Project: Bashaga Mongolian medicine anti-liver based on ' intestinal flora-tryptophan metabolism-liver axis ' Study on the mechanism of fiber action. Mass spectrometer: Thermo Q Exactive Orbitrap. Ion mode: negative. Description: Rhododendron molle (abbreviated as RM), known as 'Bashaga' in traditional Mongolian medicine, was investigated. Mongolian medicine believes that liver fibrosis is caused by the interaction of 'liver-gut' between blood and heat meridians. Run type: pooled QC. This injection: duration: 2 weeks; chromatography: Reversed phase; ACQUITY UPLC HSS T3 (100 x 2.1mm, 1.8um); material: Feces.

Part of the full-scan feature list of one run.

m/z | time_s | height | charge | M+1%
259.8162 | 402 | 7.2e4 | - | -
393.2651 | 402 | 5.9e4 | - | -
208.9359 | 402 | 4.4e4 | - | -
132.9222 | 402 | 3.9e4 | - | -
543.3043 | 402 | 3.7e4 | - | -
234.1577 | 402 | 3.4e4 | - | -
109.0394 | 402 | 3.1e4 | - | -
285.2071 | 404 | 3.9e5 | - | -
457.3322 | 404 | 3.0e5 | - | -
434.2674 | 404 | 2.2e5 | - | -
347.2227 | 404 | 1.3e5 | - | -
534.1922 | 406 | 3.4e5 | - | -
449.3273 | 406 | 2.1e5 | - | -
603.2621 | 406 | 1.2e5 | - | -
576.2039 | 406 | 1.0e5 | - | -
475.2465 | 406 | 8.9e4 | - | -
111.0187 | 406 | 8.3e4 | - | -
508.3555 | 406 | 2.6e4 | - | -
508.2000 | 408 | 3.4e5 | - | -
537.2154 | 408 | 2.8e5 | - | -
489.2148 | 408 | 2.8e5 | - | -
559.1973 | 408 | 2.4e5 | - | -
532.2135 | 408 | 2.3e5 | - | -
654.1299 | 408 | 1.9e5 | - | -
481.1813 | 408 | 1.9e5 | - | -
539.2159 | 408 | 1.6e5 | - | -
536.2071 | 408 | 1.6e5 | - | -
500.2784 | 408 | 1.2e5 | - | -
605.2032 | 408 | 8.8e4 | - | -
391.0788 | 408 | 8.3e4 | - | -
313.2384 | 411 | 3.7e5 | 1 | 14
523.3096 | 411 | 2.9e5 | - | -
407.1158 | 411 | 2.3e5 | - | -
459.3478 | 411 | 2.1e5 | - | -
104.9267 | 411 | 1.8e5 | - | -
643.3226 | 411 | 1.8e5 | - | -
516.1499 | 411 | 1.6e5 | - | -
337.2053 | 411 | 1.3e5 | - | -
612.3299 | 411 | 1.1e5 | - | -
527.2596 | 411 | 9.6e4 | - | -
626.3330 | 411 | 8.9e4 | 1 | 53
634.2464 | 411 | 8.6e4 | - | -
375.1788 | 411 | 8.1e4 | - | -
591.1353 | 411 | 6.7e4 | - | -
950.5805 | 411 | 6.7e4 | - | -
357.2286 | 411 | 5.8e4 | - | -
735.4434 | 411 | 4.9e4 | - | -
191.1069 | 411 | 4.6e4 | - | -
311.1685 | 411 | 4.5e4 | - | -
435.2749 | 413 | 3.8e5 | - | -
457.2573 | 413 | 2.6e5 | - | -
262.8582 | 413 | 2.5e5 | - | -
504.3093 | 413 | 2.2e5 | 1 | 35
311.2227 | 413 | 2.0e5 | - | -
482.7890 | 413 | 2.0e5 | - | -
106.0397 | 413 | 1.8e5 | - | -
554.3013 | 413 | 1.8e5 | - | -
188.9323 | 413 | 1.5e5 | - | -
349.8670 | 413 | 1.5e5 | - | -
325.8541 | 413 | 1.5e5 | - | -
582.3236 | 413 | 1.4e5 | - | -
277.1808 | 413 | 1.4e5 | - | -
535.1973 | 413 | 1.2e5 | - | -
171.0191 | 413 | 1.2e5 | - | -
326.8299 | 413 | 9.7e4 | - | -
123.9007 | 413 | 9.5e4 | - | -
229.1805 | 413 | 6.0e4 | - | -
279.8483 | 413 | 3.7e4 | - | -
699.3804 | 415 | 4.5e5 | 1 | 28
293.2122 | 415 | 2.6e5 | - | -
180.8987 | 415 | 1.5e5 | - | -
178.9150 | 415 | 1.5e5 | - | -
447.3117 | 415 | 1.3e5 | - | -
632.3179 | 415 | 1.3e5 | - | -
474.2625 | 415 | 8.1e4 | - | -
370.8387 | 415 | 7.1e4 | - | -
404.8460 | 415 | 4.8e4 | - | -
385.2231 | 415 | 4.7e4 | - | -
321.8720 | 415 | 4.5e4 | - | -
637.4311 | 415 | 3.8e4 | - | -
473.2909 | 415 | 3.8e4 | - | -
517.3152 | 415 | 3.7e4 | - | -
275.9060 | 415 | 3.5e4 | - | -
340.8545 | 415 | 3.5e4 | - | -
567.3897 | 415 | 3.2e4 | - | -
213.9160 | 417 | 5.2e5 | - | -
207.9179 | 417 | 5.2e5 | - | -
324.8460 | 417 | 3.9e5 | - | -
461.3276 | 417 | 3.4e5 | 1 | 33
239.9032 | 417 | 3.3e5 | - | -
163.9278 | 417 | 2.8e5 | - | -
103.9189 | 417 | 2.7e5 | - | -
197.8890 | 417 | 2.4e5 | - | -
487.3432 | 417 | 1.2e5 | 1 | 26
362.8753 | 417 | 1.1e5 | - | -
136.9086 | 417 | 1.0e5 | - | -
314.8173 | 417 | 1.0e5 | - | -
196.9257 | 417 | 8.2e4 | - | -
475.3063 | 417 | 8.0e4 | - | -
265.2172 | 417 | 7.6e4 | - | -
199.8861 | 417 | 7.5e4 | - | -
464.2783 | 417 | 6.4e4 | - | -
472.8336 | 417 | 5.2e4 | - | -
551.3041 | 417 | 4.4e4 | - | -
208.9358 | 417 | 4.3e4 | - | -
463.3064 | 417 | 3.7e4 | - | -
363.2540 | 417 | 3.2e4 | - | -
148.9417 | 417 | 3.0e4 | - | -
524.3666 | 417 | 2.7e4 | - | -
287.7986 | 417 | 2.7e4 | - | -
138.9057 | 417 | 2.6e4 | - | -
535.2735 | 419 | 4.9e5 | 1 | 37
422.2678 | 419 | 3.0e5 | 1 | 24
149.9120 | 419 | 2.3e5 | - | -
450.2626 | 419 | 1.6e5 | - | -
240.9017 | 419 | 1.3e5 | - | -
372.3116 | 419 | 7.4e4 | - | -
479.3741 | 419 | 6.9e4 | - | -
322.8507 | 419 | 5.3e4 | - | -
127.8691 | 419 | 5.1e4 | - | -
476.7757 | 419 | 4.4e4 | - | -
579.3304 | 419 | 4.1e4 | - | -
232.8584 | 419 | 3.4e4 | - | -
326.9033 | 419 | 3.3e4 | - | -
437.2695 | 419 | 2.6e4 | - | -
163.9125 | 419 | 2.6e4 | - | -
421.2961 | 419 | 2.5e4 | - | -
123.8934 | 419 | 2.4e4 | - | -
457.3336 | 421 | 4.2e5 | 1 | 32
415.2814 | 421 | 3.5e5 | - | -
392.2630 | 421 | 2.8e5 | 1 | 30
297.8271 | 421 | 1.4e5 | - | -
543.2582 | 421 | 1.0e5 | - | -
487.3062 | 421 | 8.4e4 | - | -
305.8607 | 421 | 8.2e4 | - | -
469.2947 | 421 | 7.3e4 | - | -
492.7708 | 421 | 5.9e4 | - | -
182.8958 | 421 | 5.8e4 | - | -
341.2332 | 421 | 5.6e4 | - | -
557.2736 | 421 | 5.0e4 | - | -
341.8361 | 421 | 3.8e4 | - | -
565.3734 | 421 | 3.3e4 | - | -
316.8143 | 421 | 2.9e4 | - | -
116.9292 | 421 | 2.7e4 | - | -
601.2466 | 424 | 3.7e5 | - | -
655.3463 | 424 | 2.0e5 | 1 | 37
501.3221 | 424 | 1.3e5 | - | -
293.2486 | 424 | 1.2e5 | - | -
618.1544 | 424 | 1.2e5 | - | -
441.3010 | 424 | 1.0e5 | - | -
524.3075 | 424 | 1.0e5 | - | -
363.2211 | 424 | 7.9e4 | - | -
527.3038 | 424 | 5.7e4 | - | -
583.3269 | 424 | 4.7e4 | - | -
526.2910 | 424 | 4.6e4 | - | -
189.9307 | 424 | 3.9e4 | - | -
299.8242 | 424 | 3.7e4 | - | -
217.8651 | 424 | 3.2e4 | - | -
363.8763 | 424 | 2.9e4 | - | -
505.2989 | 424 | 2.8e4 | - | -
355.8494 | 424 | 2.8e4 | - | -
328.8268 | 424 | 2.7e4 | - | -
115.0388 | 424 | 2.6e4 | - | -
480.7936 | 424 | 2.5e4 | - | -
194.9237 | 424 | 2.3e4 | - | -
295.2278 | 426 | 4.8e5 | - | -
112.9843 | 426 | 1.8e5 | - | -
484.2736 | 426 | 1.6e5 | - | -
521.2940 | 426 | 1.3e5 | - | -
297.7331 | 426 | 1.3e5 | - | -
489.3223 | 426 | 1.2e5 | 1 | 41
237.1493 | 426 | 9.0e4 | - | -
295.7361 | 426 | 8.7e4 | - | -
525.2891 | 426 | 6.9e4 | - | -
201.9054 | 426 | 5.3e4 | - | -
259.8162 | 426 | 5.2e4 | - | -
279.8611 | 426 | 4.0e4 | - | -
205.9227 | 426 | 3.5e4 | - | -
515.7740 | 426 | 2.7e4 | - | -
540.3306 | 428 | 5.4e5 | - | -
482.2523 | 428 | 5.3e5 | 1 | 20
255.8219 | 428 | 1.6e5 | - | -
609.2133 | 428 | 1.5e5 | 1 | 31
577.2756 | 428 | 1.3e5 | 1 | 30
423.2965 | 428 | 1.2e5 | - | -
481.2629 | 428 | 1.1e5 | - | -
320.8862 | 428 | 1.1e5 | - | -
537.3248 | 428 | 9.5e4 | - | -
503.3381 | 428 | 7.2e4 | - | -
299.7302 | 428 | 6.3e4 | - | -
471.3318 | 428 | 6.2e4 | - | -
594.2660 | 428 | 5.9e4 | - | -
215.8680 | 428 | 4.9e4 | - | -
513.2879 | 428 | 4.2e4 | - | -
480.3414 | 428 | 4.0e4 | - | -
117.9178 | 428 | 3.8e4 | - | -
241.7932 | 428 | 3.6e4 | - | -
484.7898 | 428 | 3.3e4 | - | -
251.8459 | 428 | 3.3e4 | - | -
552.3311 | 428 | 3.2e4 | - | -
